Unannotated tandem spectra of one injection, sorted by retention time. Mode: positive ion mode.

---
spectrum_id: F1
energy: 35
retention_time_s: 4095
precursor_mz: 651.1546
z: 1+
mzs: [271.1465, 403.1384, 433.1848, 475.0729, 519.1437, 565.1963, 633.2695]
intensities: [999, 26, 49, 34, 614, 49, 20]

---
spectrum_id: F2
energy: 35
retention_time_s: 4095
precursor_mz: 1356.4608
mzs: [570.4835, 753.6062, 1129.4926, 1154.7417, 1183.3840, 1192.1322, 1192.7474, 1198.2866, 1199.0331, 1218.9564, 1231.9917, 1232.9561, 1247.2957, 1247.9155, 1269.8389, 1297.2981, 1303.6055, 1304.3164]
intensities: [72, 37, 32, 45, 127, 69, 65, 999, 82, 67, 318, 34, 353, 278, 83, 61, 79, 65]

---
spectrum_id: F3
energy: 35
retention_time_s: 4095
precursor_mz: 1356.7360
mzs: [570.5878, 1155.0513, 1183.5779, 1190.0328, 1192.5853, 1197.9005, 1198.5286, 1199.5190, 1219.1207, 1232.1226, 1247.5833, 1248.5039, 1269.5470, 1297.4844, 1303.5818, 1304.5570, 1338.1093, 1338.9377]
intensities: [88, 50, 182, 50, 145, 169, 999, 70, 180, 417, 515, 91, 96, 66, 151, 124, 42, 49]

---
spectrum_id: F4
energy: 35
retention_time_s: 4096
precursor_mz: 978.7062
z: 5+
mzs: [752.2465, 808.5737, 816.4031, 893.6326, 959.9816, 1110.0552, 1116.5752, 1120.9181, 1156.4502, 1157.2068, 1191.5028, 1192.3645, 1195.3020, 1319.9993, 1320.8284, 1393.8518, 1394.8358, 1486.8494]
intensities: [490, 409, 456, 455, 502, 444, 510, 728, 862, 452, 580, 387, 420, 553, 999, 392, 402, 639]

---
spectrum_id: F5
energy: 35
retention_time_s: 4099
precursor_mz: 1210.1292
mzs: [483.5363, 579.4617, 610.2694, 687.4366, 777.5461, 828.3407, 893.4678, 949.3156, 1049.2729, 1097.3306, 1124.3031, 1137.0491, 1173.3840, 1191.8862, 1192.7239, 1195.7358]
intensities: [244, 265, 62, 344, 223, 393, 417, 219, 148, 999, 671, 134, 745, 354, 427, 641]

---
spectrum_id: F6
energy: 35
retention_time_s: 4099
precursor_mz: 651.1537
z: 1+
mzs: [271.0986, 402.9877, 433.1084, 475.2148, 519.2256, 565.2437, 632.5603, 633.5624]
intensities: [999, 34, 42, 49, 658, 60, 41, 21]

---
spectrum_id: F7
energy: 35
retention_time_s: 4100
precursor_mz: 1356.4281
mzs: [570.4923, 1154.8624, 1183.3098, 1186.5787, 1192.5986, 1198.3031, 1199.4216, 1218.9338, 1231.9218, 1247.4623, 1248.4370, 1253.2386, 1269.5526, 1297.3906, 1303.7671, 1304.4788, 1337.8855, 1338.7343]
intensities: [92, 143, 106, 47, 72, 999, 45, 118, 245, 569, 59, 54, 90, 113, 138, 54, 70, 66]

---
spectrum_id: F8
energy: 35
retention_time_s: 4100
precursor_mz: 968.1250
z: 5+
mzs: [654.0019, 809.4094, 872.4682, 909.6190, 914.5502, 931.5366, 939.3176, 946.3660, 949.4313, 950.3157, 1055.7390, 1102.7826, 1107.2118, 1163.1967, 1165.2438, 1255.5198, 1261.2812, 1273.5667]
intensities: [152, 178, 247, 168, 203, 181, 332, 676, 377, 153, 198, 999, 262, 273, 157, 186, 482, 233]

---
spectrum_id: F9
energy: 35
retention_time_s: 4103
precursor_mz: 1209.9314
mzs: [357.2917, 397.4232, 640.0223, 777.8755, 783.3433, 828.6620, 868.5701, 961.5964, 967.0519, 1009.8589, 1021.0021, 1036.4026, 1068.7346, 1111.4363, 1122.4930, 1165.6862, 1191.8364, 1193.0293]
intensities: [861, 255, 599, 491, 712, 354, 999, 510, 765, 495, 434, 529, 339, 651, 763, 301, 267, 337]

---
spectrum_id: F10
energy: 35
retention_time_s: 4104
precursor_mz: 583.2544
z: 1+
mzs: [209.1317, 237.0421, 253.2224, 269.1696, 297.1813, 299.1920, 538.3972, 539.4045, 565.3699, 566.4236]
intensities: [25, 35, 21, 52, 999, 114, 25, 50, 183, 44]

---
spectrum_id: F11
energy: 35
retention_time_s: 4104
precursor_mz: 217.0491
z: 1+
mzs: [161.0778, 173.0065, 184.9506, 189.0123, 199.0490, 202.0129]
intensities: [84, 148, 349, 237, 23, 999]

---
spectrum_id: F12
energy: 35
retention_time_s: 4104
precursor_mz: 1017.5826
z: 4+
mzs: [373.1394, 778.1459, 854.4183, 855.7152, 871.0243, 878.9221, 961.1506, 971.0543, 981.0742, 998.5591, 999.3982, 1155.6309, 1174.6223, 1183.7361, 1218.7219, 1231.9916, 1247.6044, 1754.1526]
intensities: [185, 680, 534, 239, 306, 228, 372, 999, 671, 410, 763, 384, 210, 642, 185, 632, 755, 182]

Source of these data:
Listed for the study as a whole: Petroselinum crispum, blank sample
MS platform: LTQ-FT (Thermo Fisher Scientific)
Run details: organism: Petroselinum crispum; tissue: shoot; treatment: cultivation shelf grown; cultivar: Paramount
Data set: LC-MS analysis of parsley
